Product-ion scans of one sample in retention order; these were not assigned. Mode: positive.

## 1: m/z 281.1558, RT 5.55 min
[107.0831, 422], [113.1361, 508], [161.0051, 352], [180.0592, 406], [218.0389, 469], [219.1741, 1000], [220.1855, 469], [247.1698, 367],
[253.2731, 312], [279.0909, 367]

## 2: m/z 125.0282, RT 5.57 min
[84.9598, 1000], [102.9684, 464]

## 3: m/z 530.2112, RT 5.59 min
[183.0127, 220], [358.1450, 230], [373.1591, 240], [415.1424, 990], [433.1499, 359], [489.1793, 1000], [490.1758, 296], [491.1718, 536],
[507.1900, 612], [508.2222, 230]

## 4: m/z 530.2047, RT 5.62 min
[99.0425, 137], [357.1334, 167], [380.1584, 156], [402.0332, 149], [416.1375, 165], [433.1488, 175], [489.1876, 1000], [490.1838, 309],
[491.1796, 347], [507.1951, 462]

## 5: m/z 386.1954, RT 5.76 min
[105.0716, 1000], [111.9995, 104], [247.0065, 139], [249.1088, 124], [250.1202, 144], [269.2471, 888], [298.2629, 112], [325.1270, 107],
[369.1706, 236], [380.2177, 107]

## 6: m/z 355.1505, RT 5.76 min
[131.0898, 162], [142.9362, 193], [154.9335, 270], [255.2325, 166], [262.2279, 182], [263.2098, 162], [313.1844, 212], [331.1806, 174],
[331.3032, 313], [355.1497, 1000]

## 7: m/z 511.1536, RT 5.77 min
[131.0668, 297], [211.0472, 208], [265.0902, 212], [276.0474, 271], [325.1384, 284], [334.7742, 212], [345.0969, 220], [387.1900, 254],
[430.2013, 275], [511.1554, 1000]

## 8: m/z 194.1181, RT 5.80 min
[82.0251, 291], [137.0881, 253], [159.0111, 249], [175.0964, 239], [177.0185, 188], [190.9965, 258], [194.1153, 1000]

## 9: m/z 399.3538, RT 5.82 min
[109.0962, 86], [121.1020, 86], [170.9780, 97], [249.8930, 82], [281.2479, 668], [296.2934, 1000], [297.2997, 260], [397.3104, 79],
[397.3514, 106], [399.3577, 206]

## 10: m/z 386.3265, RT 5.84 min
[105.0732, 396], [159.0398, 335], [235.0368, 295], [255.2343, 980], [269.1318, 275], [269.2404, 557], [327.2492, 134], [363.1165, 221],
[367.3084, 362], [386.3322, 1000]

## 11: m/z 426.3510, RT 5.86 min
[193.1640, 108], [205.0920, 110], [281.2111, 114], [289.0109, 110], [307.2707, 233], [324.3197, 213], [325.2636, 114], [409.2571, 112],
[420.9797, 108], [426.3568, 1000]

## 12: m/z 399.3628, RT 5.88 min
[296.2945, 1000], [297.2979, 172], [399.3573, 299]

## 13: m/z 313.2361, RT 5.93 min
[91.0451, 117], [97.1011, 80], [107.0864, 117], [109.0621, 113], [109.1021, 117], [243.2121, 108], [256.1223, 106], [269.1226, 85],
[295.2315, 95], [313.2321, 1000]

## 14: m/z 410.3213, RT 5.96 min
[113.0020, 776], [119.0469, 1000], [132.1070, 851], [162.9208, 880], [168.0368, 761], [175.1304, 776], [279.1226, 970], [341.2283, 880],
[373.8518, 746], [375.3216, 776]

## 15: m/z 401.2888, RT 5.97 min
[151.0957, 170], [166.0942, 117], [273.2533, 94], [283.2670, 595], [284.2693, 106], [296.2941, 320], [363.0786, 94], [386.2024, 85],
[399.1649, 110], [401.2883, 1000]

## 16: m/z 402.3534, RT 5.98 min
[85.0633, 82], [233.0531, 135], [283.2591, 622], [284.2637, 271], [292.9926, 184], [297.2934, 162], [387.1832, 100], [400.1270, 118],
[400.3619, 196], [402.3542, 1000]

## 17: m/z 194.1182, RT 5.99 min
[192.7780, 100], [193.0717, 109], [193.8444, 38], [194.1195, 1000], [194.1618, 100]

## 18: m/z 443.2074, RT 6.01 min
[217.1711, 114], [252.1175, 33], [283.2676, 69], [317.2831, 91], [323.9469, 92], [355.2119, 50], [356.2405, 118], [384.0874, 81],
[399.2825, 79], [443.2030, 1000]

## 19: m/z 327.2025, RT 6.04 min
[121.0991, 104], [131.0807, 98], [280.2984, 198], [285.7661, 85], [297.9326, 94], [299.1679, 91], [310.3116, 1000], [311.2554, 88],
[311.3169, 169], [327.1986, 99]

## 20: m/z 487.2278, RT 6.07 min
[139.1100, 235], [223.1029, 214], [253.1270, 225], [326.3069, 256], [339.1500, 235], [365.1535, 470], [420.1871, 263], [436.1925, 351],
[437.1870, 379], [487.2298, 1000]

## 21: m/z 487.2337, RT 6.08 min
[141.0937, 145], [181.1238, 135], [243.1587, 150], [259.1613, 142], [313.2653, 150], [375.2980, 175], [387.2960, 142], [424.1747, 137],
[436.1840, 135], [487.2346, 1000]

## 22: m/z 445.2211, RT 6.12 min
[169.1194, 152], [202.9599, 1000], [220.9688, 641], [269.1204, 158], [315.0836, 318], [333.0941, 690], [334.1031, 280], [363.3099, 212],
[399.1725, 152], [445.2164, 511]

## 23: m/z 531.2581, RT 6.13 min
[112.0583, 120], [125.0988, 161], [161.1159, 107], [239.0885, 122], [411.3112, 161], [411.9517, 138], [419.1797, 113], [528.3122, 95],
[529.3537, 89], [531.2510, 1000]

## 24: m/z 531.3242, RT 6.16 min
[227.2032, 123], [257.2427, 209], [283.1825, 157], [285.1768, 189], [301.2751, 135], [319.2011, 120], [451.3658, 1000], [452.3496, 150],
[452.3876, 118], [453.3843, 120]

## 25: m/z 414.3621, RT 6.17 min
[88.0784, 651], [168.0377, 486], [190.9531, 633], [215.1293, 440], [225.2130, 541], [297.2820, 771], [298.2774, 771], [309.2737, 1000],
[395.2884, 450], [395.3818, 495]

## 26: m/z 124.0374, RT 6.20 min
[124.0444, 115], [124.0874, 1000]

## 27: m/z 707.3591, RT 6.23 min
[89.0591, 90], [165.0890, 86], [189.0411, 88], [295.1453, 91], [353.1568, 84], [411.3058, 90], [587.4059, 204], [588.4149, 208],
[590.4218, 90], [707.3611, 1000]

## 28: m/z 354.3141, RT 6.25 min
[95.0322, 216], [99.0583, 225], [108.0582, 267], [231.2172, 242], [253.9299, 276], [298.2191, 250], [329.2817, 242], [331.3108, 1000],
[332.3096, 589], [333.3125, 292]

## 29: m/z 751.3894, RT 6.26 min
[135.0803, 90], [137.1299, 119], [224.9495, 142], [270.9765, 95], [379.1682, 120], [503.3412, 102], [631.4235, 85], [650.4513, 134],
[666.9471, 105], [751.3917, 1000]

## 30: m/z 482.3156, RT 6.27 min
[198.8692, 41], [244.0841, 56], [247.2489, 50], [283.2616, 1000], [284.2640, 78], [323.2652, 43], [341.2769, 40], [400.1639, 46],
[406.2744, 49], [482.3115, 833]

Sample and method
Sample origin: Homo sapiens
Instrument: maXis
Preparation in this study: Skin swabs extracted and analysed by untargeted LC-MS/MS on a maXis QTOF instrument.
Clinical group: psoriasis
Material: skin swab
Study: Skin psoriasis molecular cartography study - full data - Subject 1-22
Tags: Skin, Psoriasis
